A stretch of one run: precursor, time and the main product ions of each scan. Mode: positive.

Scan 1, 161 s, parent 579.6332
|MZ|rel_int (%)|
|:---|:---|
|81.028|13|
|112.048|100|
|113.052|19|
|129.104|16|
|136.062|79|
|152.061|14|
|173.089|12|
|192.079|15|
|202.082|11|
|207.103|15|
|214.052|14|
|216.087|84|
|216.128|14|
|217.081|23|
|240.105|15|
|246.145|13|
|305.055|12|
|320.042|14|
|330.037|14|
|332.073|13|
|345.142|15|
|351.139|12|
|388.051|12|
|412.046|15|
|413.210|14|
|488.242|15|
|493.055|12|
|499.684|15|
|510.072|25|
|521.990|11|
|532.258|13|
|532.758|17|
|553.072|13|
|559.255|12|
|563.168|13|
|572.856|11|

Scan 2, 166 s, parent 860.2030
|MZ|rel_int (%)|
|:---|:---|
|81.030|9|
|84.076|9|
|95.899|10|
|112.049|10|
|123.116|17|
|136.061|100|
|137.059|9|
|152.053|15|
|161.061|27|
|192.076|10|
|198.028|11|
|207.079|12|
|216.091|11|
|232.084|10|
|305.114|11|
|332.102|16|
|403.034|9|
|412.132|9|
|438.209|10|
|481.986|11|
|506.063|10|
|552.100|10|
|565.979|15|
|570.271|10|
|588.086|10|
|588.269|9|
|600.798|9|
|627.109|9|
|656.352|10|
|657.086|10|
|692.118|10|
|699.359|10|
|713.407|9|
|736.263|12|
|798.310|9|
|824.041|11|

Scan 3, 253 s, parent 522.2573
|MZ|rel_int (%)|
|:---|:---|
|86.089|14|
|115.083|14|
|120.082|13|
|131.002|12|
|157.145|16|
|165.059|17|
|169.095|13|
|183.146|13|
|188.067|22|
|196.060|14|
|197.128|14|
|200.140|14|
|203.061|12|
|205.096|29|
|227.100|43|
|251.082|17|
|256.144|14|
|268.086|12|
|280.849|13|
|302.151|100|
|303.159|26|
|304.114|17|
|326.173|13|
|327.172|13|
|331.114|13|
|353.090|13|
|358.154|13|
|371.185|12|
|381.190|14|
|382.161|14|
|395.191|16|
|417.208|21|
|466.326|13|
|472.195|14|
|475.193|11|
|501.227|15|

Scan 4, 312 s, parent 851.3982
|MZ|rel_int (%)|
|:---|:---|
|86.096|8|
|132.101|13|
|307.225|8|
|311.238|8|
|335.199|9|
|337.226|8|
|350.149|11|
|353.225|7|
|357.199|10|
|387.132|8|
|409.171|7|
|416.209|7|
|437.193|100|
|438.198|35|
|442.823|10|
|454.168|8|
|455.156|7|
|513.306|8|
|540.914|9|
|544.248|10|
|564.915|9|
|575.500|9|
|584.879|7|
|592.519|8|
|627.122|12|
|628.053|8|
|638.478|15|
|724.947|8|
|738.308|8|
|742.375|18|
|742.966|15|
|759.085|7|
|763.286|9|
|807.073|7|
|812.084|9|
|829.046|8|

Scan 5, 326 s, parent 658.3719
|MZ|rel_int (%)|
|:---|:---|
|102.056|20|
|193.992|10|
|205.091|11|
|217.107|10|
|244.170|100|
|244.264|12|
|245.177|35|
|247.169|10|
|251.126|11|
|253.177|12|
|259.120|14|
|261.105|11|
|265.310|11|
|279.196|15|
|282.912|12|
|283.025|12|
|317.143|12|
|337.229|11|
|343.132|14|
|347.124|11|
|354.110|14|
|356.257|12|
|375.140|10|
|379.972|13|
|381.182|13|
|383.927|12|
|384.858|11|
|391.913|12|
|412.103|15|
|412.854|12|
|437.192|15|
|446.066|11|
|454.168|11|
|458.959|12|
|497.132|10|
|624.069|10|

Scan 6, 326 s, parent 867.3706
|MZ|rel_int (%)|
|:---|:---|
|232.087|10|
|318.837|10|
|327.996|12|
|353.684|13|
|355.265|10|
|362.743|11|
|370.301|16|
|424.195|13|
|432.857|13|
|437.195|11|
|438.195|18|
|451.549|11|
|453.122|11|
|453.169|100|
|454.173|46|
|455.168|13|
|456.200|10|
|473.768|11|
|483.064|10|
|485.264|13|
|489.155|11|
|491.136|12|
|521.104|12|
|550.074|14|
|561.056|13|
|564.163|14|
|601.874|11|
|607.578|10|
|622.124|11|
|639.950|10|
|674.441|13|
|688.878|11|
|706.657|11|
|761.282|10|
|827.524|13|
|864.683|16|

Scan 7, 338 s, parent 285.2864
|MZ|rel_int (%)|
|:---|:---|
|88.074|48|
|89.030|29|
|91.050|41|
|93.067|44|
|95.089|34|
|100.072|43|
|102.091|34|
|105.069|32|
|106.085|88|
|107.874|28|
|115.053|26|
|117.058|45|
|130.059|25|
|133.060|34|
|143.043|39|
|145.104|27|
|149.012|36|
|151.023|32|
|152.981|26|
|159.119|21|
|163.073|30|
|167.152|33|
|170.063|18|
|173.081|20|
|185.055|22|
|196.071|29|
|209.139|33|
|217.160|44|
|226.262|28|
|238.254|18|
|240.231|100|
|244.172|21|
|244.261|58|
|268.261|17|
|270.278|53|

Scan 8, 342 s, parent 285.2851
|MZ|rel_int (%)|
|:---|:---|
|88.074|36|
|93.064|40|
|95.081|41|
|106.083|96|
|117.069|36|
|121.099|47|
|122.033|29|
|136.120|59|
|136.926|31|
|146.076|27|
|147.012|38|
|149.070|41|
|149.092|37|
|154.992|29|
|159.077|41|
|162.054|33|
|183.178|30|
|190.053|35|
|190.083|23|
|203.066|44|
|205.194|41|
|240.240|53|
|242.247|38|
|243.098|30|
|244.265|44|
|249.092|29|
|266.909|17|
|268.196|20|
|268.261|28|
|268.291|34|
|269.242|40|
|270.282|100|
|273.049|32|

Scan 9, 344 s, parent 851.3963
|MZ|rel_int (%)|
|:---|:---|
|135.113|4|
|142.936|4|
|178.043|4|
|184.073|9|
|204.065|4|
|204.093|5|
|228.134|5|
|265.112|4|
|303.124|5|
|310.915|6|
|315.294|5|
|359.201|5|
|410.382|6|
|416.227|6|
|417.210|4|
|433.248|4|
|437.115|4|
|437.193|100|
|438.197|22|
|439.198|17|
|447.549|4|
|471.279|4|
|473.301|6|
|553.202|5|
|607.069|5|
|623.816|4|
|655.313|4|
|737.104|5|

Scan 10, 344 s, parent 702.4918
|MZ|rel_int (%)|
|:---|:---|
|44.942|4|
|184.073|11|
|286.278|5|
|288.289|100|
|289.292|22|
|290.267|7|
|352.952|4|
|368.280|4|
|437.192|13|
|438.192|5|

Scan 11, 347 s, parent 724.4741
|MZ|rel_int (%)|
|:---|:---|
|82.937|9|
|123.118|9|
|174.048|10|
|184.067|9|
|249.968|10|
|288.293|9|
|300.906|8|
|313.229|10|
|324.954|9|
|335.046|9|
|335.141|11|
|337.123|15|
|347.131|9|
|359.287|9|
|416.116|9|
|419.215|9|
|421.232|10|
|437.193|100|
|437.254|17|
|438.197|31|
|438.273|13|
|439.195|17|
|454.172|10|
|462.141|9|
|484.340|10|
|499.484|8|
|509.009|8|
|536.913|9|
|548.783|9|
|567.156|8|
|572.185|9|
|577.728|16|
|631.495|12|
|673.429|9|
|703.159|10|
|721.413|11|

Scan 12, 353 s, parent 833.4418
|MZ|rel_int (%)|
|:---|:---|
|91.044|5|
|183.151|4|
|184.073|19|
|283.022|7|
|305.118|4|
|307.121|4|
|314.166|5|
|327.831|4|
|361.205|4|
|434.253|4|
|437.194|100|
|437.348|4|
|438.198|29|
|439.191|10|
|496.925|4|
|551.121|8|
|576.588|6|
|666.202|4|

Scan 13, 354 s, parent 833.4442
|MZ|rel_int (%)|
|:---|:---|
|86.095|6|
|115.045|4|
|162.031|5|
|184.070|28|
|204.085|4|
|264.272|4|
|265.168|4|
|357.076|4|
|363.236|4|
|373.183|5|
|416.226|6|
|419.246|8|
|423.279|5|
|437.193|100|
|437.252|7|
|438.146|5|
|438.196|12|
|439.079|5|
|439.214|7|
|447.104|4|
|459.960|5|
|465.339|4|
|557.343|4|
|574.489|4|
|577.175|4|
|580.221|5|
|582.680|4|
|586.269|6|
|597.372|4|
|610.307|4|
|629.823|4|
|630.916|5|
|654.245|4|
|741.558|5|
|811.557|4|

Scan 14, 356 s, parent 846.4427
|MZ|rel_int (%)|
|:---|:---|
|88.951|6|
|104.058|7|
|111.040|6|
|119.084|46|
|129.050|7|
|135.080|31|
|147.063|7|
|179.868|6|
|181.021|6|
|184.070|17|
|194.993|8|
|201.089|9|
|242.192|6|
|278.108|7|
|281.136|22|
|282.136|6|
|303.239|8|
|326.731|7|
|327.169|7|
|331.140|6|
|335.193|6|
|338.180|8|
|357.132|7|
|397.210|7|
|399.201|7|
|415.212|100|
|415.277|6|
|416.214|20|
|417.224|12|
|437.191|63|
|438.196|7|
|543.135|6|
|667.358|6|
|671.472|6|
|672.863|8|
|807.961|6|

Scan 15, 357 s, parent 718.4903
|MZ|rel_int (%)|
|:---|:---|
|82.884|5|
|115.863|5|
|122.090|6|
|133.085|5|
|184.074|6|
|191.140|5|
|256.265|4|
|259.018|5|
|282.281|5|
|283.280|6|
|283.354|5|
|284.301|7|
|287.117|5|
|302.268|7|
|303.142|6|
|303.713|6|
|304.286|100|
|305.288|40|
|306.286|9|
|306.853|5|
|328.876|5|
|339.253|12|
|340.252|8|
|343.172|4|
|359.243|4|
|371.163|5|
|417.188|8|
|422.033|4|
|437.196|22|
|438.199|10|
|439.188|4|
|495.167|5|
|513.284|6|
|577.521|6|
|578.539|7|
|715.410|4|

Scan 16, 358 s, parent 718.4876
|MZ|rel_int (%)|
|:---|:---|
|92.020|5|
|97.098|5|
|164.919|6|
|184.074|13|
|254.086|6|
|256.260|5|
|282.282|6|
|283.288|6|
|283.926|6|
|288.291|10|
|302.275|6|
|303.144|5|
|304.285|100|
|305.290|15|
|326.759|5|
|339.222|5|
|339.259|14|
|347.940|5|
|361.114|7|
|392.902|6|
|395.151|5|
|421.935|6|
|425.126|5|
|437.132|5|
|437.197|24|
|438.205|5|
|491.145|6|
|512.568|5|
|563.074|5|
|575.481|5|
|577.520|7|
|589.161|6|
|607.222|5|
|631.341|7|
|648.219|5|
|652.167|5|

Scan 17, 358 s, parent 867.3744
|MZ|rel_int (%)|
|:---|:---|
|119.085|6|
|164.916|5|
|300.737|7|
|315.122|5|
|385.026|5|
|423.034|6|
|437.190|23|
|438.192|5|
|439.150|4|
|439.201|6|
|440.359|5|
|441.991|6|
|445.068|7|
|448.126|4|
|449.908|7|
|452.987|10|
|453.168|100|
|453.246|8|
|454.172|30|
|455.166|13|
|456.155|5|
|456.900|5|
|520.129|5|
|560.031|6|
|571.145|5|
|603.231|5|
|604.535|5|
|605.552|6|
|613.926|5|
|629.015|8|
|681.195|5|
|721.024|4|
|769.388|5|
|784.141|5|
|817.412|5|
|865.438|5|

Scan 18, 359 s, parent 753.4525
|MZ|rel_int (%)|
|:---|:---|
|90.978|10|
|106.063|13|
|152.066|12|
|164.919|11|
|178.992|11|
|179.066|13|
|187.132|11|
|188.143|11|
|204.086|15|
|228.128|10|
|249.142|14|
|292.096|15|
|303.204|11|
|309.309|13|
|369.170|12|
|377.304|11|
|377.721|17|
|417.167|10|
|418.199|10|
|431.238|12|
|436.191|13|
|437.194|100|
|437.909|10|
|438.195|58|
|438.842|13|
|440.780|13|
|456.174|14|
|461.902|11|
|483.104|13|
|489.108|11|
|503.147|10|
|575.037|13|
|575.070|11|
|587.107|10|
|595.057|12|
|631.635|10|

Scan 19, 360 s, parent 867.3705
|MZ|rel_int (%)|
|:---|:---|
|150.996|5|
|219.113|7|
|237.117|6|
|295.258|5|
|326.242|6|
|327.183|7|
|331.139|7|
|341.308|7|
|371.189|7|
|410.132|7|
|415.152|8|
|433.011|8|
|437.194|15|
|438.201|6|
|449.107|6|
|450.275|5|
|453.169|100|
|454.172|24|
|454.350|5|
|455.105|5|
|455.167|13|
|456.171|10|
|456.913|6|
|470.228|5|
|544.842|5|
|567.332|5|
|589.089|5|
|589.156|7|
|590.155|7|
|605.565|6|
|606.561|10|
|705.254|5|
|711.433|6|
|713.523|5|
|756.973|6|
|836.332|6|

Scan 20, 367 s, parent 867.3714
|MZ|rel_int (%)|
|:---|:---|
|313.279|4|
|437.195|9|
|453.167|100|
|454.171|31|
|455.170|22|

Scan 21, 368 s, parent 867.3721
|MZ|rel_int (%)|
|:---|:---|
|438.197|4|
|453.168|100|
|454.170|26|
|455.168|11|

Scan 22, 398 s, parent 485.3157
|MZ|rel_int (%)|
|:---|:---|
|81.063|11|
|121.060|12|
|131.084|13|
|139.058|12|
|153.025|9|
|155.083|13|
|179.141|10|
|197.025|12|
|199.050|10|
|209.110|10|
|233.091|11|
|242.153|21|
|242.188|12|
|269.158|14|
|271.930|10|
|282.163|15|
|291.230|9|
|310.341|10|
|314.275|11|
|316.379|11|
|330.138|12|
|330.207|12|
|333.204|11|
|357.199|11|
|362.282|9|
|373.145|12|
|374.159|15|
|394.030|10|
|401.180|11|
|421.106|9|
|422.008|14|
|450.186|10|
|453.909|10|
|482.457|9|
|483.300|24|
|485.317|100|

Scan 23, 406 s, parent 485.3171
|MZ|rel_int (%)|
|:---|:---|
|106.059|3|
|111.040|4|
|124.995|3|
|147.113|4|
|182.189|4|
|184.069|3|
|237.096|3|
|242.167|3|
|244.166|5|
|245.180|3|
|254.154|4|
|258.104|4|
|272.296|3|
|277.091|3|
|280.124|4|
|286.319|3|
|287.117|4|
|289.165|3|
|295.227|4|
|296.283|4|
|311.284|3|
|314.145|3|
|323.090|3|
|329.133|4|
|341.293|4|
|342.305|4|
|355.193|3|
|364.261|3|
|372.136|3|
|391.147|3|
|392.265|3|
|392.328|4|
|393.190|3|
|412.378|3|
|482.359|3|
|485.317|100|

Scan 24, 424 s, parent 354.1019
|MZ|rel_int (%)|
|:---|:---|
|90.955|7|
|109.086|7|
|114.087|9|
|116.993|15|
|119.084|9|
|121.101|11|
|133.106|8|
|147.067|11|
|148.091|12|
|159.064|9|
|161.031|8|
|163.048|8|
|164.926|8|
|169.212|11|
|191.039|100|
|192.044|22|
|193.030|10|
|204.045|23|
|206.063|7|
|207.114|11|
|218.063|12|
|227.186|12|
|230.132|16|
|241.116|8|
|242.077|10|
|266.214|8|
|274.122|8|
|275.129|8|
|292.123|8|
|295.080|13|
|301.217|7|
|311.080|8|
|311.192|8|
|336.328|11|
|338.351|7|
|339.196|7|

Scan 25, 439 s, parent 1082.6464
|MZ|rel_int (%)|
|:---|:---|
|178.128|9|
|181.026|7|
|202.034|6|
|203.052|7|
|221.938|6|
|247.129|8|
|264.269|7|
|282.163|7|
|284.294|8|
|341.260|8|
|341.305|74|
|342.385|10|
|344.197|7|
|461.251|6|
|464.313|13|
|466.334|7|
|482.323|100|
|482.385|6|
|483.327|31|
|484.340|6|
|504.311|33|
|505.315|17|
|524.385|8|
|546.349|7|
|547.336|7|
|547.369|6|
|549.268|7|
|569.250|8|
|577.418|7|
|586.214|7|
|645.064|7|
|768.269|8|
|771.590|8|
|784.692|7|
|1017.634|7|
|1029.565|7|

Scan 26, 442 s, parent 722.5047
|MZ|rel_int (%)|
|:---|:---|
|87.101|18|
|89.055|17|
|111.115|17|
|133.084|47|
|156.182|14|
|166.092|15|
|167.106|13|
|175.098|16|
|177.111|31|
|178.123|15|
|184.072|100|
|185.066|14|
|191.176|13|
|209.120|14|
|221.135|17|
|247.208|21|
|262.234|14|
|265.166|21|
|291.228|42|
|292.227|23|
|310.275|13|
|342.303|14|
|362.180|19|
|402.962|13|
|403.230|14|
|415.322|14|
|418.305|13|
|421.231|18|
|482.325|13|
|486.298|15|
|505.303|13|
|511.349|14|
|577.523|53|
|579.516|16|
|705.498|21|
|722.507|23|

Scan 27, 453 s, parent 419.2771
|MZ|rel_int (%)|
|:---|:---|
|85.096|12|
|86.095|10|
|112.048|12|
|124.995|11|
|127.039|11|
|129.089|15|
|135.078|11|
|145.059|12|
|152.051|12|
|164.118|12|
|180.100|11|
|184.071|23|
|199.092|11|
|204.110|17|
|206.106|11|
|221.009|11|
|221.154|13|
|233.024|12|
|244.210|11|
|264.271|15|
|270.278|23|
|292.304|11|
|293.134|15|
|305.247|10|
|315.284|12|
|318.242|13|
|338.165|12|
|339.186|10|
|347.175|13|
|349.280|13|
|356.790|10|
|361.242|10|
|374.279|10|
|403.969|12|
|412.116|12|
|419.279|100|

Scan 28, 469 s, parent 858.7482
|MZ|rel_int (%)|
|:---|:---|
|104.111|13|
|131.045|11|
|137.131|10|
|167.219|14|
|184.071|45|
|185.077|11|
|186.074|11|
|243.200|12|
|262.901|21|
|265.022|11|
|292.301|13|
|293.311|15|
|319.263|11|
|321.236|65|
|322.251|21|
|323.214|10|
|349.197|11|
|350.286|11|
|366.144|18|
|427.205|23|
|434.997|10|
|450.844|12|
|472.000|11|
|533.450|11|
|543.784|13|
|560.503|100|
|561.423|16|
|561.503|74|
|562.517|12|
|580.526|15|
|638.477|13|
|647.644|11|
|658.663|14|
|676.633|16|
|795.621|11|
|838.700|15|

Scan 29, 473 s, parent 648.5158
|MZ|rel_int (%)|
|:---|:---|
|184.071|25|
|264.269|7|
|282.277|5|
|304.262|27|
|305.266|6|
|321.241|22|
|322.247|5|
|347.255|7|
|349.180|10|
|349.235|8|
|349.271|4|
|350.267|100|
|351.270|23|
|352.277|6|

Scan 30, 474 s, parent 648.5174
|MZ|rel_int (%)|
|:---|:---|
|95.079|7|
|120.082|6|
|184.071|50|
|185.079|6|
|237.061|6|
|252.239|6|
|252.273|6|
|264.265|12|
|269.249|5|
|280.266|5|
|282.282|12|
|287.214|7|
|288.354|6|
|290.966|6|
|300.231|6|
|302.235|6|
|304.265|31|
|305.267|10|
|321.206|6|
|321.239|38|
|322.242|16|
|334.199|6|
|341.176|7|
|344.282|6|
|347.256|14|
|347.895|7|
|348.180|6|
|348.258|12|
|349.178|12|
|349.234|22|
|349.261|8|
|350.266|100|
|351.271|23|
|352.281|7|
|353.205|6|
|373.191|6|

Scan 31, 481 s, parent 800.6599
|MZ|rel_int (%)|
|:---|:---|
|104.110|5|
|123.120|6|
|184.073|100|
|264.271|11|
|308.265|4|
|406.277|4|
|538.513|5|
|602.582|11|
|603.587|7|
|604.605|6|
|605.607|5|
|620.598|9|
|622.609|4|
|661.623|5|
|782.650|6|

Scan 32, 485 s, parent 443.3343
|MZ|rel_int (%)|
|:---|:---|
|89.105|12|
|101.061|15|
|117.071|13|
|118.085|16|
|119.080|10|
|130.997|13|
|133.099|17|
|142.096|17|
|143.088|12|
|148.082|14|
|152.146|16|
|159.072|18|
|166.059|11|
|167.144|12|
|172.037|11|
|173.100|18|
|195.168|13|
|197.955|11|
|217.075|10|
|262.131|10|
|264.262|15|
|278.151|13|
|296.122|10|
|296.293|10|
|299.161|16|
|303.280|14|
|315.980|11|
|328.810|12|
|338.296|10|
|359.333|10|
|361.303|13|
|364.328|11|
|377.323|11|
|379.322|13|
|399.192|10|
|443.337|100|

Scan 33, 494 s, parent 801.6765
|MZ|rel_int (%)|
|:---|:---|
|86.098|6|
|119.049|6|
|135.118|4|
|183.986|8|
|184.072|100|
|185.073|12|
|186.087|5|
|187.081|5|
|199.128|4|
|230.147|4|
|244.893|4|
|247.240|4|
|252.267|7|
|264.267|34|
|264.299|5|
|266.276|4|
|319.260|5|
|329.174|6|
|338.278|5|
|348.254|4|
|447.322|4|
|455.410|4|
|469.258|5|
|590.587|6|
|591.585|6|
|602.588|11|
|603.600|12|
|605.596|5|
|620.599|9|
|621.601|8|
|622.604|4|
|661.612|8|
|768.451|5|
|782.656|9|
|783.660|6|
|801.682|8|

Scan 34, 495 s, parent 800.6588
|MZ|rel_int (%)|
|:---|:---|
|121.099|4|
|177.108|4|
|184.073|100|
|184.103|4|
|185.075|7|
|211.209|5|
|252.263|9|
|264.230|4|
|264.270|22|
|265.277|8|
|282.279|5|
|290.085|5|
|315.870|4|
|321.249|6|
|356.358|7|
|443.271|4|
|445.307|4|
|489.367|4|
|590.578|9|
|601.416|5|
|602.585|10|
|603.592|11|
|620.596|9|
|621.593|7|
|660.591|9|
|661.607|5|
|782.656|7|

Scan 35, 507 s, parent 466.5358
|MZ|rel_int (%)|
|:---|:---|
|107.079|10|
|119.086|10|
|121.062|9|
|123.082|11|
|124.997|8|
|139.079|11|
|140.064|10|
|149.131|12|
|154.987|10|
|157.015|9|
|176.897|12|
|184.073|11|
|184.110|10|
|184.134|9|
|188.940|10|
|197.081|10|
|209.133|10|
|213.050|9|
|214.255|9|
|226.261|10|
|229.129|10|
|231.077|12|
|242.130|9|
|257.064|10|
|259.777|12|
|287.016|11|
|313.272|9|
|376.300|10|
|397.360|13|
|419.277|9|
|426.290|9|
|433.271|9|
|457.070|8|
|464.337|12|
|464.971|9|
|466.534|100|

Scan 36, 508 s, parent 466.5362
|MZ|rel_int (%)|
|:---|:---|
|94.949|9|
|96.076|12|
|109.100|11|
|113.941|9|
|121.097|10|
|125.000|10|
|126.075|12|
|138.085|9|
|140.070|22|
|149.095|12|
|154.065|10|
|157.130|12|
|162.799|9|
|176.982|9|
|181.085|12|
|184.071|25|
|189.161|8|
|190.114|11|
|199.112|10|
|226.244|9|
|239.126|9|
|244.272|12|
|251.167|13|
|254.261|10|
|266.156|11|
|267.153|11|
|269.099|11|
|294.251|9|
|295.319|8|
|310.121|13|
|357.038|9|
|373.272|9|
|419.265|9|
|421.249|9|
|448.253|9|
|466.534|100|

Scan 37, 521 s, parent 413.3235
|MZ|rel_int (%)|
|:---|:---|
|81.050|9|
|95.044|12|
|95.083|12|
|97.098|9|
|98.989|11|
|107.083|8|
|109.061|8|
|118.086|9|
|121.097|9|
|128.013|19|
|131.002|9|
|141.131|8|
|142.093|9|
|146.095|10|
|149.136|9|
|166.090|8|
|178.128|9|
|184.075|12|
|223.126|9|
|229.123|9|
|233.160|10|
|237.221|9|
|263.226|9|
|265.264|10|
|290.298|8|
|301.141|8|
|307.263|10|
|314.973|10|
|335.294|9|
|346.350|11|
|367.232|9|
|369.210|11|
|379.294|8|
|410.480|10|
|411.373|11|
|413.323|100|

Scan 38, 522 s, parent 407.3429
|MZ|rel_int (%)|
|:---|:---|
|86.093|12|
|98.987|9|
|101.067|9|
|109.059|11|
|125.093|8|
|133.080|10|
|133.099|12|
|136.090|10|
|163.141|9|
|164.903|8|
|176.120|10|
|184.073|46|
|191.049|11|
|195.124|10|
|207.094|10|
|215.141|9|
|217.169|9|
|237.108|9|
|238.242|9|
|259.236|8|
|264.271|23|
|265.272|14|
|285.277|10|
|292.294|10|
|307.232|8|
|327.215|9|
|337.189|9|
|339.339|8|
|340.211|10|
|345.312|9|
|359.301|8|
|360.253|10|
|391.269|10|
|405.294|28|
|405.337|21|
|407.339|100|

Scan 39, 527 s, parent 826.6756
|MZ|rel_int (%)|
|:---|:---|
|86.095|4|
|104.105|4|
|184.073|100|
|185.076|7|
|204.087|5|
|252.267|5|
|264.268|22|
|265.272|5|
|429.292|4|
|512.428|4|
|628.601|9|
|646.610|15|
|648.629|5|
|687.626|5|
|808.661|10|
|822.640|7|
|823.563|5|
|823.636|9|

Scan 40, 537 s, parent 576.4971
|MZ|rel_int (%)|
|:---|:---|
|88.073|15|
|105.068|12|
|106.047|12|
|127.113|11|
|134.084|13|
|136.078|12|
|138.063|17|
|140.138|11|
|144.069|14|
|176.075|12|
|184.071|15|
|195.173|13|
|199.123|15|
|219.095|12|
|219.171|63|
|228.912|12|
|245.189|14|
|247.172|12|
|253.098|12|
|260.166|11|
|265.252|13|
|280.196|12|
|298.310|100|
|299.309|26|
|300.323|12|
|305.209|19|
|311.259|16|
|316.318|12|
|330.145|14|
|339.174|11|
|351.195|11|
|373.260|12|
|537.434|11|
|573.360|12|
|574.574|11|
|576.496|82|

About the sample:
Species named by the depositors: Pseudomonas aeruginosa group
Instrument: maXis
Material: sputum culture in artificial CF medium
Health: cystic fibrosis
Setting: pH 8
Title: WinCF pH Experiments
Keywords: cystic fibrosis
